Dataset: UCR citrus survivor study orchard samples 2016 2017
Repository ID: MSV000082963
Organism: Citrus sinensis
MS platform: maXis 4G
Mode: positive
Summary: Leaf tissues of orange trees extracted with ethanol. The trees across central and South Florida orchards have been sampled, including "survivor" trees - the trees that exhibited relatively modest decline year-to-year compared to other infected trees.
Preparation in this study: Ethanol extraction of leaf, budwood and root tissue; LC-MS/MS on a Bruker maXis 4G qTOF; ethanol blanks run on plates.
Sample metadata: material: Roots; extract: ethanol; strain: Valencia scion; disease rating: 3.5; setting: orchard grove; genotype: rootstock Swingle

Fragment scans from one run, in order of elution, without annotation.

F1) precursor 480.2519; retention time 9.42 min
181.088   10
182.092   7
184.113   5
196.110   26
197.115   5
250.159   5
251.065   4
252.174   100
253.177   14
424.189   19
425.191   5
480.251   22

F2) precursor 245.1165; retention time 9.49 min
131.048   10
156.071   10
168.042   15
177.053   8
187.035   8
189.051   48
193.958   14
201.093   26
203.179   10
210.076   19
219.083   20
220.941   9
221.151   10
224.082   9
233.046   10
243.075   8
243.106   11
245.120   100

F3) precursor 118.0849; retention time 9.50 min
76.934   16
94.948   7
100.982   6
108.012   10
118.086   100

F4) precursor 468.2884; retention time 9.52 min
130.933   11
169.083   14
184.112   12
196.108   26
208.093   12
229.091   15
241.125   10
245.084   14
250.162   15
252.174   100
253.181   19
299.106   10
347.155   10
368.155   10
401.263   27
412.228   37
441.142   12
468.288   42

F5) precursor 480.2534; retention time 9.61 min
175.044   6
181.092   19
182.098   8
184.112   9
196.111   39
197.118   10
198.124   6
213.059   6
237.152   6
250.160   8
251.069   9
252.174   100
253.176   19
302.081   6
368.129   8
424.191   50
425.193   10
480.253   38

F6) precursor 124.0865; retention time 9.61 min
84.959   5
90.018   6
124.085   100

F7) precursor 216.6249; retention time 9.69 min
143.091   13
146.053   14
157.066   15
161.030   11
170.041   13
170.128   14
172.794   14
179.043   23
182.052   13
184.047   13
190.922   11
193.057   29
195.042   11
195.106   13
205.117   100
207.047   13
214.123   89
215.082   21

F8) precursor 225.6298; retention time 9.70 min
107.088   17
109.101   18
146.984   9
161.113   11
165.004   10
165.112   17
166.111   11
177.023   9
182.114   11
183.120   9
184.111   11
189.055   13
196.112   53
197.077   13
202.043   11
202.883   10
205.118   100
214.122   48

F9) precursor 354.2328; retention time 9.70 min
93.072   2
110.975   3
123.114   3
128.986   3
147.075   2
154.072   2
165.144   2
171.124   2
191.121   3
196.115   5
205.119   11
214.130   3
253.154   3
267.128   2
308.171   2
335.279   2
350.133   3
354.232   100

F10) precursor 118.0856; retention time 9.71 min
97.007   8
118.086   100

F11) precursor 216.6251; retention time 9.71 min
125.835   7
143.967   8
151.001   8
152.033   12
161.009   13
170.042   22
172.059   7
179.047   14
182.048   9
182.121   9
184.056   8
193.046   8
196.115   12
199.979   7
204.106   11
205.114   41
206.115   9
214.122   100

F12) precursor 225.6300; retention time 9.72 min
81.070   14
95.083   7
117.979   8
128.984   13
133.020   6
133.097   6
161.011   8
173.028   6
178.096   10
182.112   10
187.107   14
196.109   29
200.975   8
202.020   6
205.118   100
213.063   9
214.122   90
223.129   9

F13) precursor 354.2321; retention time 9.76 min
95.083   3
145.103   3
152.983   3
161.015   3
171.125   5
193.056   4
196.115   10
199.097   3
214.109   3
238.130   3
251.172   3
251.269   3
303.054   4
306.187   4
325.067   3
343.746   3
351.735   3
354.233   100

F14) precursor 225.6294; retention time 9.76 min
109.100   8
146.083   10
161.968   10
167.082   12
169.108   9
174.107   10
181.013   12
183.126   11
186.954   14
187.103   9
196.111   40
205.117   100
213.055   9
213.082   10
214.097   19
214.123   82
221.155   9
223.128   9

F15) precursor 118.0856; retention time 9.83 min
105.015   9
115.005   4
118.085   100

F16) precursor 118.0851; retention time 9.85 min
94.942   3
118.086   100

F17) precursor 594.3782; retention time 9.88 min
211.133   2
316.198   3
320.681   3
338.226   2
354.214   3
362.221   3
382.196   2
410.759   3
411.251   3
415.744   3
416.149   3
423.746   3
523.832   3
524.343   3
559.462   3
571.499   3
580.875   4
594.379   100

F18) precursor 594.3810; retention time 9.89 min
120.078   1
266.155   1
337.223   1
345.233   1
345.734   1
353.212   1
354.212   1
354.711   1
367.218   1
410.760   2
411.263   1
411.763   1
467.296   1
467.802   1
523.832   1
528.833   1
529.313   1
594.379   100

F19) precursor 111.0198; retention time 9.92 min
78.996   7
79.998   7
87.005   8
88.005   27
97.009   100
97.028   17
98.010   22
101.002   8
101.064   6
105.001   5
106.015   43
107.012   8
108.910   10
108.989   4
109.020   17

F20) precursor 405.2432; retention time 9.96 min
107.084   12
131.049   23
135.116   12
163.146   22
187.039   17
189.054   100
190.059   16
203.071   37
229.082   14
243.099   21
255.101   94
256.102   21
267.098   15
269.116   91
270.121   20
281.117   25
295.133   17
405.242   48

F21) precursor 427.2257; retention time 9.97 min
232.102   8
264.145   8
265.076   13
266.083   20
290.903   10
297.097   9
313.140   23
314.150   10
321.157   10
322.113   9
338.088   8
368.170   8
381.211   13
382.679   9
397.666   9
409.248   14
409.913   8
427.227   100

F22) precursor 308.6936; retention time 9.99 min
85.104   17
97.990   20
123.123   17
181.053   22
198.987   15
199.065   18
247.153   27
250.817   16
265.167   28
283.180   22
294.685   90
295.181   40
297.149   20
297.184   100
297.688   27
306.191   33
306.693   32
308.697   23

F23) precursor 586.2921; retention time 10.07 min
85.037   4
252.167   4
258.073   7
259.099   5
287.074   8
288.075   5
334.118   4
334.146   4
335.129   11
342.194   4
381.209   6
403.188   6
414.716   3
444.964   3
516.204   4
537.233   3
583.268   11
586.292   100

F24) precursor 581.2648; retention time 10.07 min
215.055   9
250.158   27
251.070   8
251.163   11
257.080   8
258.077   45
259.087   9
286.071   100
287.071   12
288.085   29
313.143   35
331.210   10
338.102   12
535.222   48
536.224   16
564.310   9
565.326   8
581.263   90

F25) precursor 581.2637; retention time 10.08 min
215.061   7
233.117   10
234.125   13
249.153   8
250.157   26
258.075   58
259.075   8
286.071   100
287.075   14
288.089   18
289.091   8
313.141   16
338.098   11
533.317   8
535.221   42
536.227   23
537.240   8
581.265   54

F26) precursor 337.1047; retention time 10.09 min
123.116   12
127.038   14
155.084   9
176.004   8
180.084   9
235.130   9
253.115   9
259.192   9
303.248   9
305.236   10
313.200   12
315.106   9
317.195   9
331.217   22
332.219   17
335.186   20
335.228   10
337.109   100

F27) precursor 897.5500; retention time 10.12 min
403.281   100
404.285   20
517.257   66
518.257   20

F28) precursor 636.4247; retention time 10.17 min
168.078   7
180.081   6
181.088   40
182.091   9
196.112   61
197.112   7
224.103   8
226.121   7
233.120   4
238.158   11
248.145   10
266.154   100
267.159   13
284.128   5
284.166   50
285.164   7
618.426   12
636.426   13

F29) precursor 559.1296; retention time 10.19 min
157.088   1
186.034   1
223.062   2
224.065   2
225.046   2
285.022   2
287.015   2
299.069   2
301.061   6
357.060   1
373.100   2
411.782   2
458.318   1
464.780   1
468.829   2
527.048   2
557.297   2
559.130   100

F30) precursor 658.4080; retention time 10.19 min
180.081   10
181.088   14
196.109   22
266.157   19
284.158   12
302.177   9
306.080   8
306.144   53
308.159   8
324.131   12
375.249   53
376.261   13
419.206   12
420.228   12
424.171   7
440.180   7
656.394   12
658.409   100

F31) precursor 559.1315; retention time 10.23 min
121.029   1
129.091   1
235.795   1
252.945   1
303.007   2
321.276   2
357.184   2
358.063   3
371.098   2
372.103   2
373.091   2
373.111   2
441.166   2
535.821   2
556.756   1
557.308   2
557.445   3
559.130   100

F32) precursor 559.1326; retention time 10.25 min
133.085   7
161.119   7
182.013   7
218.152   7
245.162   8
295.199   7
313.029   7
325.165   8
339.194   8
388.282   9
394.212   7
515.197   13
531.070   8
537.043   7
538.568   7
556.278   7
557.314   12
559.133   100

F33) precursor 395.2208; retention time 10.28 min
84.954   4
194.106   6
197.134   4
210.108   4
225.102   3
231.127   4
265.089   3
269.107   4
337.182   11
339.162   11
353.187   4
365.180   10
370.165   4
370.680   5
379.186   4
391.454   4
393.215   3
395.222   100

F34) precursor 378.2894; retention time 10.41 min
93.022   4
109.101   5
121.033   13
131.001   3
149.012   11
217.148   3
223.049   15
259.096   4
268.272   4
285.270   4
323.228   4
325.145   5
341.235   17
341.305   14
359.245   25
359.316   3
360.321   4
378.290   100

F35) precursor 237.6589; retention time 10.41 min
108.959   7
113.130   8
131.002   48
136.086   8
148.988   13
149.011   51
154.881   13
167.024   27
168.929   8
171.018   8
181.092   10
185.928   10
187.010   7
203.064   14
208.142   18
215.880   8
217.143   100
226.149   60

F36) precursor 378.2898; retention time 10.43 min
101.078   4
103.056   4
121.031   6
133.001   6
137.136   5
149.009   5
189.005   4
220.057   5
245.160   9
255.167   4
257.075   7
313.140   12
341.242   12
341.307   5
353.304   4
359.249   12
359.316   9
378.290   100

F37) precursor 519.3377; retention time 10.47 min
168.082   8
181.088   17
195.107   4
196.110   11
197.114   8
252.174   100
253.175   7
266.155   7
517.309   5

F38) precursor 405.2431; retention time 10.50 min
172.082   2
185.049   4
187.043   3
199.048   2
202.040   3
227.034   3
227.073   3
241.077   3
243.101   46
244.102   11
247.076   3
281.113   5
313.114   3
335.115   3
348.039   3
375.200   3
403.188   5
405.240   100

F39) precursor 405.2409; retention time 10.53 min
138.926   3
139.986   3
160.110   3
197.062   3
227.067   3
243.102   42
244.109   12
292.006   3
315.998   3
332.218   3
336.130   3
342.815   3
344.160   3
359.842   5
373.226   3
396.258   3
403.193   5
405.242   100

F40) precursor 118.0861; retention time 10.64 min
97.005   4
118.086   100

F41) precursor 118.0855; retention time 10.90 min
76.931   10
118.086   100

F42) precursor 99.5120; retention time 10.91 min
78.998   28
88.004   65
97.008   100
98.008   46

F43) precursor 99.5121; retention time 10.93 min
82.015   64
88.010   81
97.007   76
97.027   43
98.007   100

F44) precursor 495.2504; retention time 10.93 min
80.947   5
83.085   7
128.949   6
200.123   6
202.891   7
253.221   7
265.095   5
297.098   6
315.109   6
335.127   34
336.130   5
395.335   5
400.844   6
425.742   6
442.129   6
485.765   10
493.350   5
495.247   100

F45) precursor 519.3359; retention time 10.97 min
181.084   6
182.086   8
184.108   9
185.114   6
196.113   17
197.115   5
250.158   5
252.174   100
253.073   7
253.178   27
266.159   7
336.163   5
377.187   7
391.217   7
397.169   7
447.280   9
489.725   10
519.329   9

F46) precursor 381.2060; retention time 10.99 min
143.084   10
201.105   17
215.038   30
229.046   11
257.086   21
271.091   13
291.153   12
313.140   100
314.145   41
332.839   15
333.078   11
334.273   10
337.903   17
356.209   13
368.878   17
379.201   12
379.680   12
381.205   22

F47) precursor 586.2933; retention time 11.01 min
134.089   3
140.057   2
161.132   3
182.097   2
283.185   3
311.832   4
317.884   3
338.230   3
400.288   2
402.900   4
403.188   40
404.190   14
405.191   5
499.662   2
520.184   4
563.666   3
584.705   3
586.293   100

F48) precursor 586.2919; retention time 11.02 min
123.043   2
172.121   3
284.116   4
336.234   2
360.854   3
403.188   50
404.191   14
421.196   5
424.385   2
482.230   2
496.806   2
523.089   2
526.272   2
539.873   3
576.185   2
583.322   5
584.172   2
586.293   100

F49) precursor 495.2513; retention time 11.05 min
199.098   8
284.842   9
289.043   5
304.971   8
305.263   5
335.126   69
336.123   12
340.138   6
376.152   9
381.818   9
421.011   6
448.999   7
451.735   6
453.100   5
453.787   10
493.214   8
493.448   7
495.251   100

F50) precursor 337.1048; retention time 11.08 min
125.100   13
162.906   10
204.964   7
260.102   9
266.991   7
267.719   7
271.905   9
276.086   15
298.098   12
306.157   8
310.849   9
318.254   16
329.889   8
335.122   7
337.100   100

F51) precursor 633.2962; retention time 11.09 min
234.129   8
250.161   12
251.166   4
296.061   3
310.106   29
311.112   4
323.083   4
338.101   44
339.105   10
340.113   10
390.133   4
503.197   3
557.208   3
587.192   4
587.255   67
588.259   26
589.263   5
633.295   100

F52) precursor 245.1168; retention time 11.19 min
116.972   23
131.046   16
134.070   15
161.060   9
177.058   10
187.095   10
188.070   10
189.056   30
197.989   8
201.044   9
203.897   14
211.113   8
211.919   8
215.064   9
219.087   13
221.148   20
222.152   13
245.120   100

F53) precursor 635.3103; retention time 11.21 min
250.159   8
251.161   8
252.174   30
253.176   7
310.074   8
310.110   35
311.109   6
322.108   7
324.121   7
338.101   63
339.106   22
340.113   11
587.253   17
588.257   7
589.267   67
590.275   25
633.297   27
635.311   100

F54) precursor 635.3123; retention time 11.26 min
250.163   5
251.166   6
252.178   16
253.174   7
310.107   23
311.109   7
338.104   56
339.105   19
340.114   11
390.131   6
497.270   3
549.238   3
587.255   12
588.258   6
589.270   48
590.274   18
633.293   23
635.311   100

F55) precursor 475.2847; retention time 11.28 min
109.107   10
123.117   9
163.118   9
203.032   10
215.031   10
251.060   13
257.079   19
259.095   40
267.061   10
269.082   10
271.068   10
271.088   12
273.111   11
313.144   97
314.150   28
409.816   10
419.216   25
475.284   100

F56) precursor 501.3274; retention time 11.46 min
220.111   8
234.128   14
235.135   16
236.137   4
250.158   100
251.161   19

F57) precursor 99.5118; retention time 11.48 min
88.004   36
89.001   77
98.011   100

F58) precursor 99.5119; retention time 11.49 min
89.005   7
97.010   100
98.007   10

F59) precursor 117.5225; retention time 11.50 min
76.932   100

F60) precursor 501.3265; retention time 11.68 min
220.111   6
234.128   12
235.136   8
250.158   100
251.163   23
